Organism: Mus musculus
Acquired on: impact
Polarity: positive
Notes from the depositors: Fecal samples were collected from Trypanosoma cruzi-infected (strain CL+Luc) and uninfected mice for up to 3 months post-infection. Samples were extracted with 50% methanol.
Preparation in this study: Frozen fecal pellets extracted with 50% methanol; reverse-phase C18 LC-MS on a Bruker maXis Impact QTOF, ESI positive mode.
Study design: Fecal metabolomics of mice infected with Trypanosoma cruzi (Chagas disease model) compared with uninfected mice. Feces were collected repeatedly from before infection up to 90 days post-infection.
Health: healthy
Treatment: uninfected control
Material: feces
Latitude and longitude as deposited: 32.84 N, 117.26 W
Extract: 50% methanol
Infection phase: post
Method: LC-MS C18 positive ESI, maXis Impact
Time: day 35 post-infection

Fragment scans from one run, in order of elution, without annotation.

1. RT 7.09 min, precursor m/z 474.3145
109.1056 199
121.1041 201
131.0716 221
135.1185 268
147.1202 242
149.1001 236
165.0887 188
171.1235 182
189.1332 272
191.1114 152
194.1089 250
205.1279 199
230.1230 246
438.2903 999
438.7940 514
439.2938 412

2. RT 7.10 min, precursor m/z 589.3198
124.0795 67
180.1051 470
181.1121 47
297.1259 70
299.1416 999
300.1440 228
301.1534 127
303.1749 201
464.2193 245
465.2235 63
523.3323 47

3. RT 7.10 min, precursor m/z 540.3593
86.1019 671
99.0836 794
108.0945 589
115.0785 671
117.0964 589
132.1089 712
157.1059 555
361.1895 527
504.3370 561
511.3337 999
535.2957 520
537.3373 732

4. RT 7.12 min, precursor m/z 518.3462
103.0430 218
117.0933 445
157.1255 276
171.1205 235
175.1352 402
375.2041 250
489.3283 399
489.8212 359
515.2719 491
515.3742 999
516.3767 614

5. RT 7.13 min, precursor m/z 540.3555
108.0910 733
117.0961 780
123.1202 827
145.0881 772
303.1461 616
361.1929 757
504.3262 999
504.8318 812
535.3132 640

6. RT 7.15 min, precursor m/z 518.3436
117.0933 386
184.0759 378
299.1380 337
489.3122 402
489.8340 378
515.2692 345
515.3692 999
516.3400 646
516.3781 544

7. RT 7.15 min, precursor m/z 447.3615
81.0754 44
95.0893 64
105.0699 46
109.1075 46
121.1053 66
135.1215 67
149.0998 733
150.1041 124
151.0791 999
152.0824 101
153.1293 50
159.1186 47
165.0945 88
189.1308 58
191.1071 103
215.1818 41
307.1706 40
340.3567 42
413.3363 58
445.2300 65
445.2801 44

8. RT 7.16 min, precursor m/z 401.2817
123.0835 49
135.1217 43
147.1209 52
151.0795 999
152.0818 88
177.0952 72
189.0927 41
191.1098 365
192.1126 60
205.1271 139

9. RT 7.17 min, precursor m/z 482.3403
95.0903 71
98.9874 48
109.1066 58
117.0585 55
135.1228 56
149.1008 112
151.0815 80
155.0128 46
161.1383 57
173.1395 65
203.1160 54
231.1412 50
307.1581 50
310.3166 188
315.2308 51
332.2200 48
341.3096 999
342.3116 281
479.2784 145
480.2646 51
480.3130 58
482.3404 166

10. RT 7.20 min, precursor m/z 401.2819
107.0905 63
109.1061 69
121.1057 74
123.0847 78
133.1032 66
135.1207 115
147.1189 92
151.0794 999
152.0840 144
159.1192 72
161.1374 136
175.1513 79
177.0934 130
177.1642 56
187.1497 55
189.0964 49
191.1096 402
201.1711 54
205.1255 167
215.1831 77
257.2275 89
385.3497 83

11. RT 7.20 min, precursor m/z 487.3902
117.0600 681
135.1244 435
149.1381 459
163.1504 430
165.0915 521
188.0732 521
331.1755 478
389.2099 671
422.8404 584
431.3380 468
447.2575 912
485.3627 999

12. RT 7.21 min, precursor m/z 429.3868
95.0900 81
97.0702 73
109.1042 234
121.1045 118
123.1214 155
135.0834 240
147.1198 120
149.0993 999
149.1368 120
150.1023 134
151.0789 555
161.1005 120
173.0982 98
173.1364 77
175.1149 370
177.1304 74
189.1322 172
191.1104 84
255.2121 77
273.2249 115
324.3299 132
411.3665 75

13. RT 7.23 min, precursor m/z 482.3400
133.1055 102
137.1379 112
149.1005 161
165.0940 148
203.1125 84
207.1026 128
215.1831 98
310.3109 227
317.2496 119
331.1753 127
341.3082 999
342.3076 308
389.2149 183
447.2597 150
479.3149 496
480.3112 342
482.3348 915

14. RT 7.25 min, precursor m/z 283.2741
69.0741 351
79.0592 372
81.0750 580
83.0903 742
93.0741 607
95.0898 599
97.0691 583
97.1056 614
107.0894 708
109.1053 472
111.0849 376
121.1054 858
125.0993 285
135.1211 999
139.1162 364
149.1362 852
153.1313 298
163.1511 349
167.1469 224
177.1674 188
191.1846 210
247.2474 178

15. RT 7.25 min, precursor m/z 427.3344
135.1213 54
151.0793 999
152.0827 96
165.0938 52
177.0946 65
191.1106 209
205.1253 127

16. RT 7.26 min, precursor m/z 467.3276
149.0998 88
194.1320 87
317.2480 999
318.2507 193
465.2998 113

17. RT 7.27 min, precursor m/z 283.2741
67.0599 193
69.0754 475
79.0593 429
81.0746 622
83.0903 809
93.0745 900
95.0899 993
97.0693 566
97.1058 828
107.0892 928
109.1055 648
111.0842 341
111.1217 185
121.1053 978
125.0995 304
135.1215 999
139.1152 415
149.1371 835
153.1303 239
163.1514 487
177.1678 267
247.2460 167

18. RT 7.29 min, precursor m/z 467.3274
93.0758 56
109.1055 49
120.0909 47
135.1199 51
149.1004 380
151.0783 119
152.0831 56
166.0969 81
189.1309 56
193.1242 85
194.1303 120
272.1058 47
317.2471 999
318.2516 253
319.2520 59
464.2956 59
465.2982 409

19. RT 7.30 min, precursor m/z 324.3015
62.0661 204
67.0594 298
79.0594 227
81.0753 777
83.0899 107
91.0594 186
93.0738 254
95.0899 999
105.0742 179
107.0891 231
109.1053 573
119.0898 152
121.1049 210
123.1211 162
133.1044 253
135.1211 167
147.1209 154
161.1355 146
186.2252 129
263.2375 109
306.2811 801
307.2677 255

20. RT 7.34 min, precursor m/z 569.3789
87.0471 293
99.0850 476
103.0431 326
108.0894 272
117.0943 678
131.0748 206
132.1035 193
135.1203 235
151.0770 222
157.1275 282
165.0950 999
175.1381 317
303.1473 189
361.1868 280
389.2503 239
419.2337 263
533.3495 339
535.3158 256
540.3602 380
540.8604 663
541.3664 185
566.3408 382

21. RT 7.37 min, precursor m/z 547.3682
87.0498 127
99.0845 133
103.0435 149
104.1112 297
108.0932 162
115.0810 104
117.0959 252
125.0045 235
131.0755 103
132.1055 107
157.1247 137
175.1339 150
184.0764 999
236.0764 591
375.1994 159
433.2458 101
491.2823 180
511.3398 99
518.3530 325
523.3334 213
541.3405 137
545.3618 193

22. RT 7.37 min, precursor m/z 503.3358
91.0590 187
117.0749 243
122.0303 692
129.0740 198
131.0880 503
141.0731 162
143.0890 405
146.0310 151
152.0795 149
157.1030 172
159.1213 154
164.0408 156
169.1051 247
175.1298 147
197.1394 168
201.0991 337
467.3109 999
467.8094 720
468.3124 554
500.3800 514
501.3559 890

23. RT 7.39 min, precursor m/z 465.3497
121.1054 111
149.1014 318
149.1379 135
150.1052 98
151.0771 98
161.1360 152
163.1550 121
165.0579 232
165.0930 565
166.0989 172
175.1526 102
189.1328 144
189.1664 106
294.3177 999
295.3258 193
312.3257 203
343.2628 105
392.2968 147
427.3601 374
447.3250 102

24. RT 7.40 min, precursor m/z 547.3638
103.0426 175
104.1114 580
184.0783 999
236.0756 516
375.1943 217
518.8455 229
519.3276 169

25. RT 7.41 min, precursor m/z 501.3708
131.0744 96
175.1351 98
197.0830 82
337.2698 347
413.3051 99
462.2803 81
467.3114 197
498.3530 139
499.2773 126
499.3750 999

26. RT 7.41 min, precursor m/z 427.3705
85.0316 66
95.0890 83
107.0887 57
121.1047 51
123.1222 65
133.1044 40
135.1228 47
137.0999 48
144.1042 42
147.1213 54
149.0989 263
151.0785 112
159.1194 47
161.1364 69
165.0945 999
166.0986 71
173.1373 44
189.1271 56
191.1141 44
205.1246 89
215.1823 52
311.2937 41

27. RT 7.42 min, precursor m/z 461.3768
95.0896 68
109.1047 89
149.1001 67
165.0943 999
166.0982 104
177.0911 50
205.1248 104

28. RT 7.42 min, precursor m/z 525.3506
104.1122 276
117.0961 103
131.0743 75
145.0873 70
161.1351 64
165.0946 78
175.1389 70
184.0771 999
341.3089 110
479.2748 126
496.3287 173
496.8312 131
506.3633 71

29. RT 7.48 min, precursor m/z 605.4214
165.0944 999
166.0975 126
337.2370 185

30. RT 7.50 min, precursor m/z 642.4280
87.0484 137
89.0645 139
108.0884 226
109.1050 139
115.0812 253
117.0952 826
131.0760 342
165.0946 714
175.1350 648
233.1727 153
389.2524 150
469.3651 999
470.3727 299
542.2515 349
606.3964 401
606.8976 139
607.3966 166
613.4122 190
623.3701 164
